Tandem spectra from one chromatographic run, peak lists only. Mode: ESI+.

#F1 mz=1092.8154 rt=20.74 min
1092.2896   7001
1092.9523   9999

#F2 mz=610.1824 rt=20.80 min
147.0655   1056
149.0447   1365
207.0321   196
221.0841   4052
225.0426   183
239.0945   689
266.9987   2634
281.0506   2998
285.0091   2081
299.0612   1075
326.9654   574
339.0383   171
341.0176   182
344.9761   333
355.0694   9999
400.9842   2002
415.0360   914
418.9949   342
489.0546   146

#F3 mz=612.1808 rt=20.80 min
147.0654   1105
149.0446   1516
221.0841   3757
222.0844   1061
223.0805   1636
239.0944   599
266.9987   1507
267.9988   657
268.9955   1117
281.0505   2008
282.0510   875
283.0477   1695
285.0089   1252
287.0061   910
299.0610   735
301.0583   571
355.0695   5991
356.0701   3813
357.0672   9999
400.9837   603
402.9820   1982
417.0341   1252

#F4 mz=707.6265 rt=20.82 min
184.0325   495
338.3559   459
366.3354   9999
367.2905   1683
384.2883   392
397.3269   172
425.4075   2061
426.4586   412
552.5745   440
566.5905   459
648.6340   481
649.5905   168
688.8965   159
689.7070   638

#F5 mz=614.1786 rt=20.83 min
147.0653   1063
149.0445   1193
221.0839   2541
222.0845   1340
223.0805   3242
266.9985   780
268.9955   1728
281.0503   1160
282.0506   804
283.0474   2448
287.0062   1294
301.0576   825
355.0690   2108
356.0698   2798
357.0671   9999
358.0670   4199
359.0645   6147
402.9815   1165
403.9813   718
404.9795   1427
417.0328   709
419.0312   931

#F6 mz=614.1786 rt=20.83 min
221.1007   247
222.0367   198
223.0219   410
269.0312   151
281.0079   139
282.0789   172
283.0136   535
284.0209   224
285.0775   245
355.0599   1863
356.0820   2446
357.0634   9999
358.0555   4458
359.0636   6528
372.2186   134
373.0761   642
374.0681   275
375.1144   377
419.0347   152
581.1347   1146
595.5784   154
596.9949   733

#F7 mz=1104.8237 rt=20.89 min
101.0593   81
129.0543   69
1104.8263   9999

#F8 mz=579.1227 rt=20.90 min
221.0798   2395
222.0783   1478
223.1598   1417
241.0945   597
271.0890   602
279.3278   570
281.0887   1089
283.1033   1929
315.2223   537
355.1399   1644
356.1576   1537
357.0670   4187
415.0765   1233
416.1016   558
417.0903   6342
491.1543   2636
508.5207   603
519.5170   855
524.6305   550
560.6637   9999
561.6466   3076
562.3997   801

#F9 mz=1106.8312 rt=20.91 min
1105.8362   1022
1106.1235   56
1106.2346   62
1106.3442   65
1106.4487   55
1106.8311   9999
1107.2377   65

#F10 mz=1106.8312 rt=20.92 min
1106.2365   9989
1106.9351   9999

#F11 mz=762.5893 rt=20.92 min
183.9904   9999
184.9952   2417
185.9924   905
480.4215   220
482.4645   127
498.4971   505
500.4942   505
524.4288   109
744.6335   346

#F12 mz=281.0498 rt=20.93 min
83.1050   327
143.1036   433
156.1669   1560
157.1459   362
179.2058   783
189.1268   613
209.0179   706
216.1338   660
221.2108   1565
225.2054   723
238.2305   2077
239.2466   455
245.2372   437
252.2463   1380
263.2348   9999
264.9867   1594
266.1772   505

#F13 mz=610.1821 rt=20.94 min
147.0653   781
149.0445   991
207.0319   129
221.0840   3269
225.0420   127
239.0944   528
266.9985   1738
281.0504   2379
285.0089   1335
299.0611   850
326.9651   367
341.0167   131
344.9757   222
355.0692   9999
400.9838   1538
415.0356   984
418.9942   235
489.0546   199

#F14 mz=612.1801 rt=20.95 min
147.0652   1030
149.0444   1610
221.0838   3762
222.0842   940
223.0802   1575
239.0939   598
266.9984   1468
268.9952   1263
281.0500   2073
282.0511   871
283.0474   1514
285.0088   1256
287.0058   969
299.0609   713
301.0580   600
355.0690   6371
356.0697   3669
357.0669   9999
400.9819   688
401.9834   560
402.9816   1938
417.0337   1313

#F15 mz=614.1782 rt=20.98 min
221.0865   237
221.9837   193
223.0330   406
224.1012   139
268.9294   178
281.0715   190
282.0359   286
283.0058   559
283.9792   238
284.9663   420
355.0635   2090
356.0425   2418
357.0196   9999
358.0360   5414
359.0190   8036
372.2608   149
373.0482   385
374.1030   299
375.1144   480
492.9937   272
581.1935   1308
596.9649   690

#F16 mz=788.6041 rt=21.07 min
183.9595   9999
184.9759   2878
186.0266   1042
523.3282   134
524.3472   169
770.7559   394

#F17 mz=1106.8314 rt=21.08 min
1106.1543   2995
1106.9135   9999

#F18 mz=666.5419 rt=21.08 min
171.9865   118
269.2319   435
285.2559   143
333.3091   142
351.3360   1802
352.3167   928
365.3358   323
366.3261   156
369.3311   758
370.3202   396
383.3343   226
384.3174   138
391.4004   173
392.3946   158
495.5414   295
513.6676   128
593.5073   9999
594.2130   246
630.6603   413
647.6633   2531
648.6731   8871
649.4336   293

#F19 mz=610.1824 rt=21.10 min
147.0653   858
149.0445   1000
207.0319   130
221.0839   3313
225.0426   115
239.0943   612
266.9985   1771
281.0504   2344
285.0088   1350
299.0609   885
326.9652   400
341.0168   108
344.9749   263
355.0691   9999
400.9839   1544
415.0354   952
418.9946   285
489.0535   229

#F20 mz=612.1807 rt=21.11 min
147.0652   1080
149.0443   1395
221.0836   3764
222.0842   1005
223.0802   1577
239.0943   720
266.9982   1588
267.9997   704
268.9953   1296
281.0504   1948
282.0511   887
283.0475   1689
285.0084   1398
286.0085   566
287.0054   904
299.0610   707
355.0689   6347
356.0694   3928
357.0666   9999
400.9824   602
402.9810   1968
417.0344   1161

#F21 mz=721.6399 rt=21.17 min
116.0702   518
184.0730   1182
185.0765   171
265.2519   124
352.2844   251
366.2996   110
380.3152   2888
381.3183   503
398.3256   162
411.3568   65
439.3886   664
440.3925   130
721.6432   9999

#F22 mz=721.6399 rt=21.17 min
184.0460   2985
185.1262   261
352.3326   909
366.3405   448
380.3733   9999
381.3605   594
398.3456   590
411.4648   186
439.4444   2154
565.6188   230
566.6253   562
662.7094   514
702.9209   325
703.7266   521

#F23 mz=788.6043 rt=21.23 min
183.9935   9999
184.9939   2717
186.0116   770
421.4280   119
505.4081   114
523.4830   198
524.3583   147
564.4436   471
626.6083   150
663.7606   147
770.7563   778

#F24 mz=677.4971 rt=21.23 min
150.9989   9999
277.2636   103
379.3590   134
423.3712   217
511.5099   113
522.6729   115
536.6738   275
633.6234   121
641.6661   152
658.6624   780
659.6155   1257
660.6296   136

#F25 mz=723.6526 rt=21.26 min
380.4705   9249
381.4424   9999
382.4025   883
393.4679   373
398.4801   525
399.4387   570
411.4778   419
439.5178   1624
440.5176   2550
663.8016   749

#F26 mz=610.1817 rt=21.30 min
147.0653   789
149.0446   980
207.0323   116
221.0839   3237
239.0943   644
266.9985   1736
281.0503   2239
285.0088   1357
299.0613   846
326.9650   364
339.0384   107
341.0169   118
344.9758   203
355.0692   9999
400.9838   1514
415.0358   910
418.9943   253
489.0558   207

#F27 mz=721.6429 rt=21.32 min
265.2647   142
366.3256   237
378.3467   220
380.3741   9999
381.3643   1940
398.3814   663
399.3953   147
439.4314   1975
440.4355   506
566.4815   169
662.6635   433

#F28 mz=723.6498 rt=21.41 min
116.0701   1343
117.0734   196
129.1016   99
265.2513   218
266.2552   175
366.2989   155
367.3020   175
378.2987   142
379.3040   162
380.3149   3752
381.3180   4870
382.3208   987
398.3247   174
399.3284   241
411.3560   132
439.3884   696
440.3915   1192
441.3944   298
722.1410   83
723.6492   9999

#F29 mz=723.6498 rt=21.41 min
379.4608   464
380.4189   8293
381.4071   9999
382.3954   1190
398.4561   495
399.4343   515
439.5112   1519
440.5161   2480
663.7359   916

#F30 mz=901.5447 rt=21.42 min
605.2679   5956
623.2555   3115
855.6593   149
865.7483   126
866.6222   125
873.5898   1704
883.4756   9999
884.5424   547

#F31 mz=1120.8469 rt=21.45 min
143.0698   155
1120.8444   9999

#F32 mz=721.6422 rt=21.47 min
184.0681   320
366.3337   281
378.3311   467
380.3340   9999
381.3289   2042
398.3640   543
399.3828   177
439.4365   1813
440.4559   548
566.5021   617
662.6124   364
703.6785   459

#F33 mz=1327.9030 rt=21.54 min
327.0052   157
383.2556   371
384.2207   147
439.1235   445
440.2416   674
495.2222   1836
496.3260   2917
497.3580   363
498.9021   131
551.4120   1568
552.3582   1528
553.3691   1037
607.3359   2293
608.4872   2575
609.5287   1644
663.5222   6318
664.4899   9999
665.4967   5419
868.8239   159
1246.1898   132
1274.0519   193
1310.1759   318

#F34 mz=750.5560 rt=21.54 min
144.1016   851
184.0727   7562
185.0769   1584
209.8292   564
234.1380   599
236.1488   2543
242.2429   549
265.7491   563
385.4076   562
468.3680   958
470.3835   874
486.3781   3224
488.3932   2849
495.2449   2354
498.3773   9999
500.3936   5109
526.0646   540
551.3287   3283
597.7409   529
607.3881   2545
651.2062   543
657.6740   674

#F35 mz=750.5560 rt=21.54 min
184.0088   527
236.2449   350
364.3779   808
387.3232   383
468.3867   950
470.4731   1044
480.4482   676
482.5149   648
486.5145   1582
488.3741   765
498.3840   3980
499.4491   367
500.4084   1986
512.2704   396
514.4058   461
607.3983   836
609.6545   810
663.4628   9999
664.1817   326
714.7418   377
732.0122   1123
732.6562   1868

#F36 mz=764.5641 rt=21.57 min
183.9627   9999
184.9462   2881
186.0679   1273
203.0321   112
283.1974   119
292.2688   145
482.3799   489
486.4039   357
488.7086   148
500.4144   997
508.5623   104
514.4734   170
566.5413   103
609.5035   1029
623.6442   270
661.7311   217
665.5021   377
706.7180   179
720.7113   102
728.6998   109
746.6878   904
747.6342   300

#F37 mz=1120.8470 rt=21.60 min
1120.1704   2068
1120.9539   9999

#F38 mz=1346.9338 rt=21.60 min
673.7290   3452
681.6757   2074
755.6404   5073
756.8004   2654
788.5219   2932
799.4439   6067
901.8439   2385
905.5882   5653
911.4874   3700
944.8017   4222
1079.8033   4220
1125.3169   5257
1157.9147   3132
1184.9927   4381
1188.7610   5022
1193.4698   3778
1235.3915   8638
1255.7413   3992
1310.7808   3505
1311.8857   4505
1328.2244   3820
1329.1119   9999

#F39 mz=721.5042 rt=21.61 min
116.0704   1457
134.1718   480
184.0730   9016
313.8021   585
335.6810   599
366.2915   669
380.3152   9999
439.3887   1653
440.1581   684
451.9907   610
495.2396   1920
496.2362   973
551.3022   2439
562.6721   571
566.5195   1681
670.8915   631
696.6403   662

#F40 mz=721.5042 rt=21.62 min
183.9645   1735
322.3042   368
366.4169   869
378.3643   332
380.3367   9999
381.4432   1722
398.3111   1521
399.4729   400
425.3445   484
437.2598   467
439.3543   2089
440.3806   357
472.2893   456
486.4448   331
565.6302   1596
566.5430   8931
580.6705   912
581.3989   362
653.0659   335
662.6665   525
703.4559   2591
704.5815   515

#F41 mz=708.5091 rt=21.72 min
115.0863   240
116.0703   677
121.9862   161
175.0579   170
235.9921   168
338.2693   181
342.1084   169
350.1243   149
366.2992   4416
380.3108   543
384.3110   268
425.3738   635
439.2016   306
439.3940   256
495.1970   218
495.2650   6357
504.1317   196
551.3273   9999
601.2038   164
607.3909   5185
663.4489   945

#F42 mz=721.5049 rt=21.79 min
109.1007   409
113.1072   241
116.0698   1399
152.0807   241
160.9866   268
184.0727   5252
185.0776   402
194.1041   404
212.1349   295
284.1952   288
326.7880   238
336.3236   254
366.2998   717
378.2957   320
380.3146   9999
439.3885   2096
495.2404   690
557.2409   268
566.5193   1563
624.1883   268
703.5549   235
703.6654   240

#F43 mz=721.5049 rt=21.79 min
184.0654   1262
366.3499   463
380.3025   7956
398.4419   583
411.4953   436
439.5102   2679
552.7042   502
565.5934   3658
566.5787   9999
579.6324   1489
580.5933   5381
597.4599   576
619.5252   466
637.4582   534
653.4197   586
662.6101   552
665.2110   761
685.8461   717
689.1927   418
702.7390   3126
703.6697   5715
704.7078   975

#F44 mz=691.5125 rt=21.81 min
150.0196   953
150.9655   9999
164.0016   1410
397.2277   103
435.4113   179
523.4728   2890
536.5192   107
541.5077   175
549.4776   241
550.5637   4148
633.6503   122
655.5847   161
672.6278   760
673.6069   2207
674.7120   193

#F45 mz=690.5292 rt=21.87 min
150.0908   142
161.9768   141
164.0091   9999
165.0057   251
549.5764   735
672.5815   470

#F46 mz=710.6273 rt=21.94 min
366.3506   232
440.3958   208
486.5155   1708
487.6954   253
488.5247   9999
489.4809   1229
665.6077   115
674.7083   165
691.8339   326
692.7377   1710

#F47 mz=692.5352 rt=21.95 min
164.0926   1313
165.0966   395
692.5354   9999

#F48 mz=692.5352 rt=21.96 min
161.9651   152
164.0093   9999
164.9960   3353
166.0461   180
383.2420   160
456.2402   146
673.6694   140
674.6607   594

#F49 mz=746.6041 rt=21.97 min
184.0373   9999
184.9370   126
380.2903   164
384.4587   165
480.4407   197
506.4597   336
507.5362   202
563.6624   226
583.7915   108
584.5997   578
591.5861   5336
604.5493   151
605.6633   1203
648.6678   553
710.6830   175
727.9458   315
728.7012   1549
729.7144   118

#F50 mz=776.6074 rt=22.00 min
183.9906   9999
184.9757   1368
186.0004   409
498.3860   100
514.4476   109
740.7630   139
757.7115   314
758.7522   1318

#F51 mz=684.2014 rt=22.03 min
147.0653   1293
149.0445   1586
207.0319   1368
221.0839   3906
223.0630   512
225.0424   1466
239.0943   664
266.9984   1152
281.0503   1700
285.0088   929
295.1022   277
299.0609   691
324.9853   206
341.0169   9999
355.0691   5478
359.0274   3918
400.9838   1369
415.0357   298
418.9944   224
429.0874   3244
475.0020   580
489.0539   186

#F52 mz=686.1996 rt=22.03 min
147.0652   2280
149.0444   3215
207.0317   2023
221.0837   6171
222.0842   1521
223.0793   1954
225.0426   2262
266.9981   1456
281.0501   2273
341.0167   9696
342.0170   5458
343.0145   9999
355.0689   4990
356.0695   2888
357.0665   5478
359.0271   4023
360.0279   2204
361.0251   3967
402.9818   1817
429.0872   2284
430.0879   1673
431.0857   4021

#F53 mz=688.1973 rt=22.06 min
147.0651   1787
149.0443   2240
221.0837   3225
222.0844   1656
223.0799   2851
225.0434   1338
283.0469   1722
341.0165   2890
342.0173   3291
343.0143   9999
344.0147   3796
345.0123   4043
356.0702   1682
357.0666   4770
358.0663   2077
359.0629   2014
361.0251   3852
362.0251   1490
363.0223   1564
431.0856   2676
432.0871   1518
433.0833   2099

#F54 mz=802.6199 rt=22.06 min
183.9979   9999
184.9890   2544
185.9983   1033
519.3335   125
784.6723   496

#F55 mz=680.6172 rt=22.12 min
95.0852   461
109.1003   392
121.1009   426
131.0853   350
243.2095   918
260.2359   3549
261.2204   3425
262.2522   446
278.2470   5419
279.2285   600
280.2615   329
296.2573   2912
314.2668   811
366.3673   404
384.3817   1156
468.4021   651
551.3076   381
552.3158   517
626.5862   1119
644.5953   1432
662.6062   9999
680.6096   6635

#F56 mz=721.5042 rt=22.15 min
184.0507   574
380.4213   2939
398.3027   276
405.3492   441
406.3812   404
407.4376   295
439.4181   976
565.5922   523
566.5125   416
579.6024   3415
580.6234   9999
581.3801   525
653.3734   1275
661.7446   410
663.6550   274
665.5371   642
675.7260   336
676.7634   320
685.4263   983
702.7343   5590
703.6601   7336
704.6736   375

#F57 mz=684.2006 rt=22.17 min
147.0653   1363
149.0446   1597
207.0320   1352
221.0840   4008
223.0631   526
225.0425   1382
239.0943   661
266.9985   1197
281.0503   1752
285.0088   876
295.1024   242
299.0608   643
324.9856   217
341.0170   9999
355.0692   5380
359.0275   3759
400.9837   1338
415.0355   237
418.9946   217
429.0876   3266
475.0027   520
489.0525   212

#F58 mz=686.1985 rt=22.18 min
147.0650   2151
149.0445   2986
207.0318   2138
221.0837   5600
222.0841   1255
223.0794   2071
225.0425   2398
266.9984   1261
281.0501   1837
341.0167   9242
342.0170   5014
343.0146   9999
355.0690   4809
356.0694   2658
357.0669   5229
359.0274   3454
360.0279   2142
361.0254   4065
402.9819   1382
429.0876   1883
430.0879   1409
431.0859   4328

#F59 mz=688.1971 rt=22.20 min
147.0650   1705
149.0446   3054
207.0312   1523
221.0840   3606
222.0828   1437
223.0803   3764
225.0429   1461
283.0494   1656
341.0152   2462
342.0175   3840
343.0144   9999
344.0155   4780
345.0120   4975
355.0696   2439
356.0712   1891
357.0671   5844
358.0689   2158
359.0608   1661
361.0239   3449
363.0246   1904
431.0856   3081
433.0843   2330

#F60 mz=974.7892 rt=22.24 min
111.0437   120
115.0750   96
143.0701   442
974.7878   9999

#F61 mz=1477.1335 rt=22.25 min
956.9901   581
975.0302   903
992.9204   1021
1007.0671   1169
1023.9841   926
1024.9441   3579
1037.9550   559
1038.9819   1677
1056.1057   2217
1057.0032   6210
1070.0989   816
1071.0448   3291
1088.0437   3830
1089.0186   9999
1103.1281   1056
1120.0042   1032
1121.0315   3745
1163.1605   608
1187.0459   1554
1213.1832   705
1442.0149   578
1443.0938   672

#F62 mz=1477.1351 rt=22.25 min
956.0278   482
973.9836   1204
991.9344   1031
1005.8743   1518
1023.9456   3391
1037.9673   2472
1055.9722   9394
1057.0945   404
1070.0217   3818
1087.3600   883
1087.9822   9999
1102.0234   1147
1119.9866   3410
1154.1693   654
1180.0133   491
1186.1646   962
1198.1632   478
1212.1185   690
1230.1740   432
1410.1847   385
1442.0054   1277
1458.9576   713

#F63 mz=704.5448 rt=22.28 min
150.0770   58
151.0610   59
164.0925   3581
704.5450   9999

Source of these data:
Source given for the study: soil microbial community
Instrument: LTQ Orbitrap Velos Pro
This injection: treatment: dry soil, no rewetting; time: 0 min after wet-up; method: LC-MS/MS positive mode, reversed-phase lipidomics; material: arid grassland soil
Study: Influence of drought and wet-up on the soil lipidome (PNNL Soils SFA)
